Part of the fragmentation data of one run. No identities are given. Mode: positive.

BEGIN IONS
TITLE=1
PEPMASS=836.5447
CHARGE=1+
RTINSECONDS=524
182.1135 38
184.0731 102
232.0292 49
242.3011 44
264.7797 34
514.2404 50
593.8048 46
651.5381 54
652.5392 999
717.2356 49
722.1931 59
749.5090 44
END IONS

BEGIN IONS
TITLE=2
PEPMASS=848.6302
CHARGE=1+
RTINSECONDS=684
62.0831 33
89.0605 253
133.0864 257
133.8306 43
142.8955 40
177.1124 71
184.0735 999
234.9263 43
280.9316 43
END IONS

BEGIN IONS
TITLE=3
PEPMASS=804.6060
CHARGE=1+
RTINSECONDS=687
89.0604 268
133.0858 375
133.8787 43
177.1126 182
184.0729 999
222.0892 55
278.2339 54
337.8120 55
388.3159 52
572.1077 55
660.1901 52
END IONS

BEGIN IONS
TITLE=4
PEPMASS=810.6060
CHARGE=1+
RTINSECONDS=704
75.0652 30
184.0735 999
207.9984 151
254.0947 30
302.8305 27
378.1960 32
616.3155 35
625.5183 46
655.0525 32
721.9333 44
END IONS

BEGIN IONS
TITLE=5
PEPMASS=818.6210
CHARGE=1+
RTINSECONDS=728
71.0862 62
88.0405 31
89.0604 322
97.1016 41
117.0908 42
128.0426 30
133.0858 336
177.1123 203
184.0731 721
371.2982 44
633.5823 999
652.9977 39
680.2744 37
END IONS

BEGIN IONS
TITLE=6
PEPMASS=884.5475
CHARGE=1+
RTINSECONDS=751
146.1028 57
184.0735 999
625.2637 335
627.4077 71
699.5329 293
722.2186 89
END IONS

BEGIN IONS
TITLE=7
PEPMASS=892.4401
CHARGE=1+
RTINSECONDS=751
70.8804 61
79.9572 59
110.8854 65
175.9256 74
184.0734 999
204.1357 64
223.0634 239
297.0820 81
299.0635 98
348.7000 71
355.0703 644
359.0312 74
371.1010 416
429.0866 121
484.5166 74
487.3082 117
618.7845 75
647.5978 73
721.9868 70
822.6063 86
END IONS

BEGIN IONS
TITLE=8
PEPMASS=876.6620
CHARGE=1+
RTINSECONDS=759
83.0863 38
89.0603 361
109.0881 47
117.0911 47
133.0865 289
175.0956 54
177.1123 84
184.0734 839
184.7991 42
394.4376 47
526.2877 999
668.1670 52
END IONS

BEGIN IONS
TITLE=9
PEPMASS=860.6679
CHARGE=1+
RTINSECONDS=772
71.0865 82
73.0292 115
85.1017 56
89.0605 274
117.0918 94
133.0699 54
133.0857 135
145.1229 212
177.1127 68
184.0733 999
207.9977 542
291.7060 75
308.0720 55
464.5220 60
675.6231 101
702.9965 65
860.6637 228
END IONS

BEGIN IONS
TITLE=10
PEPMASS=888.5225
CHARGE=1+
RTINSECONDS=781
128.1663 57
173.8412 55
184.0734 999
311.2949 125
341.3032 126
345.0874 77
395.1272 75
453.5251 69
712.8909 76
778.8832 80
864.1193 70
END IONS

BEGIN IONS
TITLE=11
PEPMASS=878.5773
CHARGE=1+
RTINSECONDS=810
147.0128 46
158.1779 38
184.0733 999
335.1819 49
341.9819 40
350.0795 44
415.1765 259
444.2452 48
447.7422 52
471.2383 285
527.3011 399
563.2217 103
581.2405 354
619.2891 91
637.3010 224
675.3475 85
731.4143 76
741.1298 51
783.4055 54
END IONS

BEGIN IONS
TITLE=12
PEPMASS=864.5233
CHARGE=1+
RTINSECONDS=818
70.9653 44
184.0733 999
341.3043 186
816.0724 65
END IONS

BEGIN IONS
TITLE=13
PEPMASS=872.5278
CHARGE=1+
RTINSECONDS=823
184.0733 999
418.9702 39
631.7103 37
687.6254 198
722.4066 41
END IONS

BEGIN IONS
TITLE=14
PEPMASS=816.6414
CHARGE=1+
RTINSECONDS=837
56.8998 20
57.0707 50
71.0864 54
73.0656 47
83.0863 27
85.1020 100
87.0450 27
89.0604 429
97.1016 40
111.1176 38
117.0914 50
125.1332 26
131.0708 29
133.0862 478
177.1119 229
184.0733 999
196.1987 21
221.1382 27
260.1881 23
341.3400 81
385.3690 39
547.2369 25
547.3389 29
631.5651 452
722.1013 34
767.1851 28
799.6099 29
816.6328 112
END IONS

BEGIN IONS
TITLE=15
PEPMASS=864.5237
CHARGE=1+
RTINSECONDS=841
97.0656 52
184.0734 999
185.0782 68
219.1753 122
256.0594 59
352.2159 61
492.3760 117
654.0062 62
END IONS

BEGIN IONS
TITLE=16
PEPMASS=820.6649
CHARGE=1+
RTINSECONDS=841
83.0857 48
95.0858 47
100.0570 73
105.0199 51
123.1172 60
137.8557 50
184.0735 999
250.1740 50
275.2731 95
293.2843 500
361.0239 56
410.3441 229
635.5889 180
682.7866 49
732.2319 53
803.5222 49
803.6428 945
END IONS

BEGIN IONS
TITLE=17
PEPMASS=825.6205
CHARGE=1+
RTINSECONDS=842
86.0970 28
184.0736 578
466.9431 37
545.3035 34
573.1340 35
722.0244 49
825.6215 999
END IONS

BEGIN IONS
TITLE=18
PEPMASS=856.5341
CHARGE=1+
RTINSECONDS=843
81.0710 46
95.0860 52
129.0708 50
184.0735 999
323.0341 43
323.2019 50
341.3049 617
356.9416 41
379.2220 59
663.4991 232
681.5014 52
721.9634 54
769.4656 62
856.5298 64
END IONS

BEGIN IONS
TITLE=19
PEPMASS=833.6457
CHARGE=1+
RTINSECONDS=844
77.9689 26
112.1441 37
184.0732 669
185.0767 68
190.0222 39
219.1751 43
285.9359 37
296.0209 33
355.0713 44
356.0692 37
407.2929 52
449.3422 999
481.4082 37
696.3824 39
773.5956 218
END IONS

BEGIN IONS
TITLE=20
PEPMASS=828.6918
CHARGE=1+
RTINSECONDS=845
86.0971 53
95.0860 43
97.1017 53
104.1075 132
109.1016 31
169.9344 30
184.0735 999
191.1796 60
267.2691 239
275.6934 37
302.7265 37
350.1053 35
407.9841 30
409.3843 123
433.9087 30
600.8121 31
645.4813 44
751.6068 358
END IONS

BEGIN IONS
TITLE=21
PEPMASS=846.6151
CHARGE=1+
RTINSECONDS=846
184.0734 999
267.2687 88
545.3110 67
563.3231 134
661.6134 269
686.4430 32
751.6078 46
829.5829 22
END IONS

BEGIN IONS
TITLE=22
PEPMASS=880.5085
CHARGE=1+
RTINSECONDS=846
184.0734 999
301.2175 73
303.9792 70
317.9534 76
318.1349 74
392.2915 109
580.8763 90
695.4992 151
722.5640 112
793.4796 845
880.5076 436
END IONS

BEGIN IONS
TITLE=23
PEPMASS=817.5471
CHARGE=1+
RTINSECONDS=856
60.0161 23
131.0991 21
163.1120 353
184.0734 356
185.0772 26
217.1578 22
219.1746 999
354.3496 22
576.2657 74
632.5681 74
END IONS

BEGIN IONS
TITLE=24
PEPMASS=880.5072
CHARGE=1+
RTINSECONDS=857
64.9137 56
71.9523 56
73.0489 57
82.9328 55
99.9724 61
184.0734 999
207.9046 67
227.1112 63
448.4261 73
566.6257 75
583.7936 81
623.3671 74
793.4797 591
880.5081 474
END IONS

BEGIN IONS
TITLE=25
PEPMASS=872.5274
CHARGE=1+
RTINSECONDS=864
95.9679 41
122.9955 48
184.0734 999
208.1521 50
405.2547 54
532.8457 52
572.4752 50
687.6270 281
756.5647 54
789.9587 50
END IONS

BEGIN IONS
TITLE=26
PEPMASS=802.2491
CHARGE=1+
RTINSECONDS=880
106.8776 59
184.0733 999
355.0695 379
371.0972 124
397.1023 81
553.1708 75
613.2315 72
END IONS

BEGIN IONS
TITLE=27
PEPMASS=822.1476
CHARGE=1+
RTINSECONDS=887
71.9379 22
73.0477 153
87.9010 21
91.0581 285
149.0448 175
167.0554 299
184.0736 614
239.0961 34
299.0642 82
359.0299 29
460.9499 155
478.9576 26
534.9719 35
549.0374 28
583.2394 31
594.9371 999
608.9877 443
612.9463 146
668.9526 127
683.0059 490
722.0776 36
END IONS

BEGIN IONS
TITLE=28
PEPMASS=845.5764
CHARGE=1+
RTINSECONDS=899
94.9412 38
160.8655 49
178.8167 41
184.0734 999
190.7875 44
219.1748 170
415.1006 49
519.8198 47
660.5947 208
821.7538 47
END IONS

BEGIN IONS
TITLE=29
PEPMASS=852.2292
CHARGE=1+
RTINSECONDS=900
140.8759 56
184.0730 674
223.0643 516
297.0822 122
299.0613 543
342.8539 61
355.0707 999
371.1016 497
386.2773 85
387.2774 94
429.0894 501
748.3548 82
807.7778 69
END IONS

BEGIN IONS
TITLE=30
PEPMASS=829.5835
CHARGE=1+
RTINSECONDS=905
143.9467 52
184.0733 999
185.0768 91
219.1747 753
336.8721 55
789.7020 59
END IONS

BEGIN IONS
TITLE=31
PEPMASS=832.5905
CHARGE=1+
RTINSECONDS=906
79.0967 32
184.0733 999
239.0977 33
245.8431 32
254.9813 37
291.7694 34
299.0617 76
341.3064 136
355.0699 215
762.0726 39
END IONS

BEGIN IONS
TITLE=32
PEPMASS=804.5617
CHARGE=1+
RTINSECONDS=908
184.0734 197
219.1531 26
219.1745 901
220.1781 999
221.1810 428
222.1838 71
722.1437 30
768.4545 33
END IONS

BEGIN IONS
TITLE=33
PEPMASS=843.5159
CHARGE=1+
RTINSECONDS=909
59.0612 72
60.0565 46
67.0550 56
107.0864 53
119.0863 58
121.1011 48
131.0856 46
155.1488 39
184.0734 999
210.0650 42
269.2262 63
294.7583 45
320.8702 49
361.2741 524
362.2782 358
385.2744 424
386.2771 607
522.2047 69
659.5963 439
722.2119 59
END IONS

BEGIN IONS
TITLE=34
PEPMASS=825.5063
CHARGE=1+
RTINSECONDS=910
81.0704 54
115.9777 49
131.0863 44
149.0542 48
184.0733 999
361.2752 588
385.2733 860
398.2895 77
722.7270 78
783.8334 63
797.8572 66
END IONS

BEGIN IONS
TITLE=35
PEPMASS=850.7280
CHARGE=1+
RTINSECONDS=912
150.0972 43
184.0736 870
254.0494 44
321.3154 110
341.3061 74
395.3532 647
495.3860 999
503.5226 49
545.4211 63
665.5123 328
715.6544 72
725.5726 51
815.6927 408
833.6803 538
END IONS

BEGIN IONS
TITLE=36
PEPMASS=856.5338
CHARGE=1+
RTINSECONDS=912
89.9586 29
184.0731 477
200.1565 30
200.2399 29
207.9980 999
250.1847 32
651.5280 58
673.5157 331
673.6126 66
721.9557 47
771.4897 54
END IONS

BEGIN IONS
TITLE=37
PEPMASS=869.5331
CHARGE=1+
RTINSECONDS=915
100.8851 36
104.9543 40
107.8534 40
109.1074 41
184.0736 999
385.2738 209
386.2779 201
387.2895 232
388.2932 225
449.5338 41
699.0284 46
722.0516 82
858.8808 46
END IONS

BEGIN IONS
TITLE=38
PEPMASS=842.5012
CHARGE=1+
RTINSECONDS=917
66.9634 36
116.0908 36
142.1480 35
184.0733 999
319.2614 52
334.8009 42
383.8802 54
408.2574 52
457.2332 141
458.2340 154
505.2292 195
506.2337 301
519.8514 41
657.5731 270
721.9437 63
804.2605 61
842.5079 75
END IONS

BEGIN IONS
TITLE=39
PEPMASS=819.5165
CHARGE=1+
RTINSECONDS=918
84.0409 25
135.9794 27
184.0734 999
242.8173 26
337.2752 412
338.2774 327
361.2728 33
385.2730 213
386.2778 227
635.5851 159
722.7314 36
END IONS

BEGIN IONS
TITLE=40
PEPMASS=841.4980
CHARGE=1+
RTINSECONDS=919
61.9385 23
79.0922 25
111.8823 24
120.9663 57
184.0733 603
185.0776 33
207.9988 49
247.1900 27
317.7486 39
337.2740 52
385.2751 45
407.2555 171
457.2324 601
481.2337 165
505.2329 999
656.5704 461
722.0145 39
841.5021 63
END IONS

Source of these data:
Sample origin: Mus musculus
Mass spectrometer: Q Exactive
Run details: material: whole brain; genotype: wild type; extract: chloroform lipid extract, 3x diluted
Project: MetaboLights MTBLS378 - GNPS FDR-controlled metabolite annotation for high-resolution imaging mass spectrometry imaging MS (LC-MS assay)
